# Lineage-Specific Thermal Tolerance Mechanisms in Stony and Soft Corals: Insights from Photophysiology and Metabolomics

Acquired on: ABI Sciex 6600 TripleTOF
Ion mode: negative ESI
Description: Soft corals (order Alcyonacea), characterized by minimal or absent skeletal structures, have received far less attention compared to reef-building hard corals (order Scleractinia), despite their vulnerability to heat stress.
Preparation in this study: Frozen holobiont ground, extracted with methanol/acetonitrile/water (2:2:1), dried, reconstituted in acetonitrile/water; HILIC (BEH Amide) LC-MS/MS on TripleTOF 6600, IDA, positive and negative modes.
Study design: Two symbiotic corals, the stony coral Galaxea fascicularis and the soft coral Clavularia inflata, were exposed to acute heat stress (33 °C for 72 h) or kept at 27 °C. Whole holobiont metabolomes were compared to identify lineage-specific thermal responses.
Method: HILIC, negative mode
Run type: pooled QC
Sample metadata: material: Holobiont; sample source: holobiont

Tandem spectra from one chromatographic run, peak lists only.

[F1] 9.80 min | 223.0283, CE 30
100.975 | 100% / 145.028 | 54% /
59.013 | 46% / 182.920 | 30% /
43.001 | 15% / 149.010 | 14% /
138.948 | 13% / 90.971 | 11%

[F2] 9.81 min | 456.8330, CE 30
420.836 | 100% / 402.828 | 8% /
378.835 | 8% / 358.887 | 8% /
402.849 | 7% / 282.864 | 5% /
438.807 | 4% / 420.881 | 4% /
96.971 | 4% / 360.868 | 4%

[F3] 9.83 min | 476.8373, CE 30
440.834 | 100% / 396.830 | 45% /
458.833 | 31% / 422.833 | 22% /
414.826 | 18% / 458.873 | 14% /
427.081 | 13% / 458.813 | 11% /
396.795 | 10% / 422.867 | 9%

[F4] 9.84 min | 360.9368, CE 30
265.145 | 100% / 342.847 | 39% /
59.015 | 22% / 257.930 | 19% /
276.863 | 17% / 324.884 | 14% /
43.000 | 9% / 342.871 | 7% /
294.884 | 7% / 187.022 | 5%

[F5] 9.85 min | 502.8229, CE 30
466.861 | 100% / 466.913 | 22% /
329.066 | 19% / 402.843 | 14% /
466.803 | 13% / 422.842 | 13% /
466.829 | 9% / 43.003 | 8% /
78.961 | 7% / 418.861 | 4%

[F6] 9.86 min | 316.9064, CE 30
116.927 | 100% / 280.905 | 69% /
194.909 | 57% / 176.896 | 41%

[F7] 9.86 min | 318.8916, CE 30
145.100 | 100% / 282.961 | 64% /
300.891 | 55% / 238.887 | 30% /
145.064 | 23% / 43.000 | 17% /
127.050 | 14% / 116.931 | 14%

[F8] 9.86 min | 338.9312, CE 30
276.881 | 100% / 320.893 | 79% /
249.982 | 15% / 320.865 | 12% /
61.986 | 6% / 43.000 | 6% /
59.015 | 5%

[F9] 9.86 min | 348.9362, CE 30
248.978 | 100% / 286.924 | 60% /
265.160 | 33% / 174.941 | 20% /
330.916 | 18% / 287.926 | 17% /
286.911 | 17% / 78.955 | 14%

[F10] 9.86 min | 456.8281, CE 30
420.907 | 100% / 420.811 | 94% /
402.816 | 73% / 376.836 | 71% /
420.833 | 50% / 420.856 | 38% /
59.013 | 23% / 362.875 | 23% /
362.855 | 12%

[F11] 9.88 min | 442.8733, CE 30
424.852 | 100% / 380.867 | 71% /
424.869 | 69% / 339.872 | 67% /
362.841 | 64% / 406.870 | 61% /
362.862 | 58% / 362.891 | 46% /
342.862 | 45% / 380.890 | 35%

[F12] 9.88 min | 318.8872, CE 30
145.061 | 100% / 258.925 | 72% /
238.894 | 56% / 282.903 | 51% /
282.951 | 41% / 145.097 | 36% /
43.001 | 28% / 116.929 | 19% /
238.866 | 19% / 127.053 | 14%

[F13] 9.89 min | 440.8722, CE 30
422.864 | 100% / 265.148 | 80% /
267.146 | 79% / 404.885 | 28% /
340.874 | 25% / 360.900 | 21% /
404.836 | 13% / 378.859 | 11% /
422.900 | 10% / 404.906 | 10%

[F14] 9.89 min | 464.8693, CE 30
446.896 | 100% / 402.852 | 85% /
446.866 | 80% / 59.017 | 74% /
361.894 | 54% / 318.895 | 51% /
446.841 | 20% / 42.999 | 12%

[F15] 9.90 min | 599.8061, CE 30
521.829 | 100% / 563.810 | 96% /
581.794 | 73% / 563.767 | 64% /
545.863 | 55% / 545.787 | 43% /
519.806 | 38% / 536.823 | 31% /
519.778 | 31% / 524.817 | 23%

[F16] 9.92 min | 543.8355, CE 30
525.846 | 100% / 507.889 | 93% /
422.873 | 66% / 507.800 | 57% /
525.820 | 47% / 248.979 | 47% /
489.815 | 41% / 463.809 | 40% /
412.804 | 37% / 507.869 | 36%

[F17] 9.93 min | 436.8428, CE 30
418.843 | 100% / 400.836 | 63% /
400.858 | 29% / 374.836 | 26% /
352.867 | 19% / 336.895 | 18% /
318.893 | 15% / 382.831 | 9% /
340.875 | 8% / 214.063 | 8%

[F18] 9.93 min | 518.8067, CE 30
482.825 | 100% / 482.793 | 25% /
482.856 | 25% / 418.855 | 19% /
464.870 | 11% / 500.804 | 11% /
464.801 | 9% / 438.832 | 6% /
398.860 | 6% / 464.839 | 5%

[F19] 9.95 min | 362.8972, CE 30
259.923 | 100% / 238.900 | 53% /
59.014 | 36% / 220.896 | 32% /
280.913 | 31% / 267.148 | 30% /
278.965 | 26% / 43.001 | 25% /
300.919 | 23% / 265.148 | 21%

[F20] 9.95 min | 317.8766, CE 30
177.905 | 100% / 257.918 | 67% /
116.931 | 45% / 299.868 | 29% /
61.987 | 26% / 214.917 | 24% /
195.908 | 23% / 117.929 | 18% /
61.991 | 7%

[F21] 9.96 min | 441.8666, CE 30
423.866 | 100% / 379.867 | 37% /
268.149 | 28% / 405.842 | 28% /
423.891 | 20% / 387.950 | 19% /
340.865 | 18% / 283.965 | 16% /
268.053 | 16% / 265.155 | 16%

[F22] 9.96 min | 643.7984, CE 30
607.808 | 100% / 589.823 | 73% /
607.778 | 29% / 589.850 | 26% /
625.800 | 19% / 607.862 | 18% /
625.785 | 12% / 607.757 | 12% /
580.798 | 12% / 547.797 | 12%

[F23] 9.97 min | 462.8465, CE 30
444.849 | 100% / 426.857 | 53% /
363.891 | 41% / 364.841 | 27% /
384.899 | 25% / 444.832 | 20% /
382.861 | 18% / 400.831 | 17% /
444.809 | 15% / 341.874 | 14%

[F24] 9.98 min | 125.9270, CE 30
41.999 | 100% / 61.988 | 10% /
63.996 | 4% / 42.488 | 3%

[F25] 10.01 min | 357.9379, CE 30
61.989 | 100% / 258.922 | 47%

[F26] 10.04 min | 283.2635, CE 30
283.266 | 100% / 248.979 | 13% /
59.016 | 2% / 241.073 | 2% /
216.913 | 2% / 197.038 | 2% /
265.257 | 1% / 240.893 | 1% /
61.989 | 1% / 240.084 | 1%

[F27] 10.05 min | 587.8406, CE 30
551.826 | 100% / 466.862 | 50% /
569.852 | 46% / 569.832 | 36% /
422.863 | 12% / 542.837 | 12% /
507.844 | 11% / 466.888 | 11% /
551.881 | 10% / 466.804 | 6%

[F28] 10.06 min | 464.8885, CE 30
361.906 | 100% / 317.892 | 66% /
446.847 | 66% / 446.911 | 51% /
361.850 | 34% / 403.849 | 29% /
265.147 | 27% / 386.932 | 25% /
402.849 | 19% / 59.014 | 17%

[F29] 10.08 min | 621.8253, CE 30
585.799 | 100% / 604.055 | 98% /
603.764 | 87% / 500.823 | 79% /
567.776 | 53% / 585.844 | 43% /
585.778 | 42% / 266.149 | 36% /
265.148 | 36% / 585.760 | 36%

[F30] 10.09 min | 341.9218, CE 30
61.989 | 100% / 198.955 | 7% /
305.929 | 4%

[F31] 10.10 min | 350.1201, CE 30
265.148 | 100% / 96.958 | 6% /
287.921 | 6%

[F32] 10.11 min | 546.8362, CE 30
146.967 | 100% / 528.849 | 86% /
443.862 | 80% / 510.834 | 80% /
510.869 | 74% / 265.146 | 72% /
443.841 | 68% / 425.827 | 37% /
510.931 | 34% / 446.842 | 32%

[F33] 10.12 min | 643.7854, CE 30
607.800 | 100% / 625.803 | 19% /
522.836 | 16% / 563.804 | 14% /
589.763 | 13% / 547.818 | 11% /
581.782 | 8% / 607.856 | 6% /
559.811 | 6% / 589.809 | 5%

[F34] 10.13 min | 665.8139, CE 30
629.818 | 100% / 611.833 | 18% /
647.783 | 18% / 611.780 | 15% /
265.145 | 14% / 629.765 | 11% /
528.841 | 8% / 603.792 | 7% /
526.836 | 7% / 647.827 | 6%

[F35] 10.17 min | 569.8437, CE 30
466.874 | 100% / 466.833 | 19% /
533.930 | 11% / 551.874 | 9% /
61.989 | 4% / 533.847 | 3% /
489.907 | 3% / 448.891 | 3%

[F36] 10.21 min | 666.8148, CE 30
630.804 | 100% / 612.792 | 15% /
586.794 | 14% / 648.729 | 12% /
590.871 | 10% / 265.142 | 9% /
648.919 | 9% / 586.828 | 9% /
648.826 | 8% / 630.773 | 7%

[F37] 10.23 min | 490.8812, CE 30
387.935 | 100% / 454.934 | 70% /
60.994 | 66% / 59.016 | 40% /
375.859 | 29% / 343.894 | 28% /
61.990 | 25% / 387.894 | 21% /
428.973 | 19% / 387.856 | 18%

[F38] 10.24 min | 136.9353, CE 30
76.970 | 100% / 136.939 | 35% /
93.034 | 25% / 65.999 | 19% /
99.928 | 16% / 108.021 | 10% /
59.971 | 6% / 41.999 | 5% /
66.010 | 4% / 79.959 | 4%

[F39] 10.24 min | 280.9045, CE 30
61.989 | 100% / 214.919 | 82% /
262.894 | 41% / 262.916 | 35% /
196.908 | 30% / 59.016 | 21% /
177.896 | 19% / 218.985 | 16% /
244.973 | 11% / 200.899 | 10%

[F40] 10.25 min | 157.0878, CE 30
59.014 | 100% / 76.979 | 38%

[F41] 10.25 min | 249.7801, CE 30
249.986 | 100% / 249.971 | 74%

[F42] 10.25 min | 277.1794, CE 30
258.920 | 100% / 240.914 | 32% /
214.914 | 18% / 258.105 | 7% /
204.154 | 3% / 43.000 | 3%

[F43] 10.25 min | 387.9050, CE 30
302.944 | 100% / 59.016 | 29%

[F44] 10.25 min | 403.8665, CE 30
385.942 | 100% / 61.990 | 27%

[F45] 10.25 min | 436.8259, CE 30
400.835 | 100% / 318.892 | 50% /
352.856 | 47% / 274.880 | 31% /
418.843 | 13% / 59.015 | 5%

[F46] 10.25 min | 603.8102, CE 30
567.827 | 100%

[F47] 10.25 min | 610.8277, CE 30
507.912 | 100%

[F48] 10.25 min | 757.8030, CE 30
721.935 | 100% / 569.846 | 89% /
551.836 | 44%

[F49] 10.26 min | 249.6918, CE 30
249.983 | 100%

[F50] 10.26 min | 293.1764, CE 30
293.179 | 100% / 220.151 | 54% /
274.879 | 36% / 221.164 | 33%

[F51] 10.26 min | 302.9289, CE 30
61.990 | 100% / 116.931 | 55% /
59.016 | 39%

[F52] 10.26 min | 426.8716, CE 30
59.015 | 100%

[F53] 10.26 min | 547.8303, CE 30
444.827 | 100%

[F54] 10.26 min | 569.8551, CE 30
466.869 | 100% / 466.839 | 71%

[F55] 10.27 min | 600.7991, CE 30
582.780 | 100% / 564.801 | 49%

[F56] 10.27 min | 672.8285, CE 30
146.966 | 100% / 551.849 | 97% /
654.812 | 53%

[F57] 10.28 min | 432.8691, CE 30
265.147 | 100% / 340.874 | 78% /
317.891 | 52% / 396.830 | 50% /
357.027 | 48% / 59.015 | 44% /
396.870 | 43% / 313.145 | 42% /
295.133 | 32% / 414.802 | 32%

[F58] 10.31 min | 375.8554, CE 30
339.873 | 100% / 126.056 | 13% /
357.870 | 10% / 303.840 | 9% /
317.892 | 8% / 274.883 | 7% /
59.016 | 6% / 357.852 | 6% /
116.934 | 5% / 61.989 | 5%

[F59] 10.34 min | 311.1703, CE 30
274.882 | 100% / 188.949 | 30% /
59.013 | 29% / 183.009 | 24% /
61.994 | 16%

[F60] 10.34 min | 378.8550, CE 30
342.876 | 100% / 342.857 | 75% /
360.849 | 64% / 274.898 | 45% /
259.927 | 33% / 59.013 | 29% /
360.913 | 26% / 317.892 | 24% /
43.001 | 13% / 59.022 | 5%

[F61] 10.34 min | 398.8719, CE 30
314.872 | 100% / 362.845 | 95% /
61.991 | 44% / 296.870 | 23%

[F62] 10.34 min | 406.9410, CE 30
59.014 | 100%

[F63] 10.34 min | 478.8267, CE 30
442.868 | 100%

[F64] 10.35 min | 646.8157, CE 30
628.786 | 100% / 543.844 | 52% /
525.836 | 30% / 610.810 | 11%

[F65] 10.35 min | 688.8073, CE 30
652.804 | 100% / 634.784 | 82% /
569.844 | 78% / 524.879 | 60% /
608.810 | 48% / 652.827 | 25% /
652.781 | 17%

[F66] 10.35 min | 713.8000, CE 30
695.814 | 100%

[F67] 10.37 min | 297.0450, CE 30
96.962 | 100% / 278.939 | 73% /
119.013 | 47% / 59.014 | 33% /
119.019 | 23%

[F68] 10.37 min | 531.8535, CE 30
428.962 | 100% / 146.966 | 29%

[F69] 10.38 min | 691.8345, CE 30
570.845 | 100% / 655.848 | 42% /
673.805 | 36% / 588.865 | 33% /
655.806 | 31% / 655.783 | 21% /
673.839 | 14% / 570.871 | 13% /
611.823 | 7%

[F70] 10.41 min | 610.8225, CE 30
592.831 | 100% / 507.839 | 88% /
146.967 | 55% / 440.855 | 54% /
592.880 | 47% / 574.813 | 41% /
489.915 | 38% / 422.866 | 36% /
592.914 | 32% / 507.909 | 29%

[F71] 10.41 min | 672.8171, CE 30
569.855 | 100% / 466.858 | 35% /
636.936 | 23% / 146.964 | 22% /
569.891 | 17% / 551.844 | 4% /
540.784 | 4% / 466.889 | 4%

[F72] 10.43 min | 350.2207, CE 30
265.148 | 100% / 350.222 | 14% /
96.961 | 6% / 266.151 | 3%

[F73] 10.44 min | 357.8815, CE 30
61.989 | 100% / 258.921 | 52%

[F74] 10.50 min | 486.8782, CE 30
468.865 | 100% / 450.852 | 31% /
424.823 | 27% / 146.965 | 22% /
383.873 | 21% / 406.868 | 18% /
59.015 | 18% / 402.839 | 13% /
61.986 | 11% / 265.145 | 11%

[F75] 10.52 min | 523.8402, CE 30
420.883 | 100% / 384.872 | 48% /
469.859 | 44% / 362.900 | 39% /
487.813 | 36% / 487.849 | 36% /
487.872 | 27% / 424.868 | 25% /
420.842 | 25% / 402.876 | 24%

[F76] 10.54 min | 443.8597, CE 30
340.869 | 100% / 358.880 | 56% /
407.915 | 29% / 425.840 | 27% /
381.854 | 26% / 61.989 | 23% /
146.966 | 21% / 407.869 | 21% /
425.859 | 21% / 425.884 | 13%

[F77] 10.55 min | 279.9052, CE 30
61.988 | 100% / 176.897 | 16% /
194.904 | 7% / 199.903 | 5% /
261.922 | 5% / 214.916 | 4%

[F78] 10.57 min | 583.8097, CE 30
547.841 | 100% / 529.820 | 96% /
547.810 | 80% / 464.881 | 79% /
422.846 | 51% / 565.770 | 50% /
484.809 | 37% / 547.882 | 37% /
446.891 | 35% / 440.790 | 26%

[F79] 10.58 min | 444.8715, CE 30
408.914 | 100% / 364.861 | 66% /
341.872 | 65% / 61.989 | 65% /
359.935 | 55% / 59.015 | 51% /
146.967 | 51% / 282.959 | 39% /
359.884 | 37% / 426.853 | 36%

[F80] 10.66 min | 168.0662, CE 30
132.869 | 100% / 61.988 | 68% /
149.975 | 27% / 153.009 | 22% /
121.940 | 13% / 40.020 | 11% /
42.000 | 10% / 82.952 | 8% /
98.062 | 7% / 45.994 | 7%

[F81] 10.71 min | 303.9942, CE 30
61.989 | 100% / 125.024 | 4%

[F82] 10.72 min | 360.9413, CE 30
257.927 | 100% / 59.014 | 89% /
265.146 | 63% / 342.868 | 49% /
61.988 | 41% / 302.920 | 18% /
60.993 | 14% / 248.974 | 13% /
120.834 | 12% / 96.963 | 10%

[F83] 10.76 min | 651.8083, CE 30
548.833 | 100% / 146.965 | 68% /
447.863 | 48% / 615.844 | 33% /
615.924 | 33% / 548.812 | 32% /
403.874 | 18% / 61.988 | 16% /
615.810 | 11%

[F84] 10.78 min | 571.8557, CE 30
468.864 | 100% / 248.977 | 43% /
146.965 | 34% / 491.918 | 32% /
248.995 | 22% / 553.842 | 21% /
450.826 | 15% / 535.873 | 8% /
119.949 | 8% / 452.926 | 8%

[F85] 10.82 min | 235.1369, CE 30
220.143 | 100% / 207.137 | 69% /
198.904 | 61% / 235.138 | 60% /
216.915 | 49% / 116.929 | 44% /
61.989 | 18% / 136.053 | 17% /
217.161 | 17% / 65.998 | 13%

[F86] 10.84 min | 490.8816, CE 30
60.993 | 100% / 387.904 | 63% /
320.856 | 21% / 366.860 | 17% /
59.013 | 16% / 146.962 | 14% /
387.935 | 14% / 328.857 | 13% /
61.988 | 12% / 387.870 | 10%

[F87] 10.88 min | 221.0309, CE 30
141.016 | 100% / 61.995 | 99% /
59.014 | 32%

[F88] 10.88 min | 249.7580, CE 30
249.980 | 100%

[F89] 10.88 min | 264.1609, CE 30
61.992 | 100%

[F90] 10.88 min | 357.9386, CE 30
61.988 | 100% / 258.920 | 48%

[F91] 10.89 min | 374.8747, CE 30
146.964 | 100% / 59.013 | 72% /
61.988 | 46% / 119.946 | 26% /
96.967 | 17% / 60.992 | 14%

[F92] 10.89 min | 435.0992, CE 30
265.149 | 100% / 318.881 | 24% /
61.994 | 19% / 310.875 | 18% /
146.960 | 17% / 336.900 | 6%

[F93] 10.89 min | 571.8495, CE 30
320.868 | 100%

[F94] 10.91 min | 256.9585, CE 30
238.950 | 100% / 116.929 | 35% /
176.927 | 33% / 220.943 | 24% /
178.984 | 23% / 214.921 | 16% /
158.919 | 15% / 96.960 | 14% /
138.971 | 12% / 136.936 | 12%

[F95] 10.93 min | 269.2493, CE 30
269.252 | 100% / 207.144 | 76% /
61.989 | 41% / 59.016 | 25% /
96.960 | 22% / 126.033 | 18% /
57.034 | 4% / 41.997 | 4%

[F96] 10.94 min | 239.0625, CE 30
223.027 | 100% / 207.043 | 21% /
176.896 | 18% / 74.989 | 12% /
194.908 | 12% / 116.928 | 9% /
149.011 | 9% / 91.023 | 7% /
206.998 | 6% / 142.922 | 6%

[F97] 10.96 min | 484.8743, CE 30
466.871 | 100% / 400.872 | 17% /
352.862 | 13% / 422.858 | 10% /
404.874 | 8% / 448.862 | 8% /
318.898 | 6% / 162.936 | 6% /
422.883 | 6% / 404.832 | 5%

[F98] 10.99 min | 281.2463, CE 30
281.250 | 100% / 61.990 | 35% /
177.892 | 23% / 116.929 | 17% /
195.902 | 14% / 96.961 | 9% /
124.010 | 8% / 200.970 | 7% /
177.906 | 7% / 174.933 | 6%

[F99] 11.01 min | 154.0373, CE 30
85.003 | 100% / 116.936 | 24% /
66.010 | 22% / 41.998 | 20% /
57.978 | 13% / 41.015 | 12% /
79.957 | 11% / 57.989 | 10% /
40.022 | 9% / 96.962 | 8%

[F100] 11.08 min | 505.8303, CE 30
384.837 | 100% / 424.841 | 91% /
402.844 | 64% / 327.798 | 43% /
406.830 | 31% / 116.928 | 30% /
402.867 | 27% / 146.965 | 25% /
487.815 | 20% / 487.844 | 20%
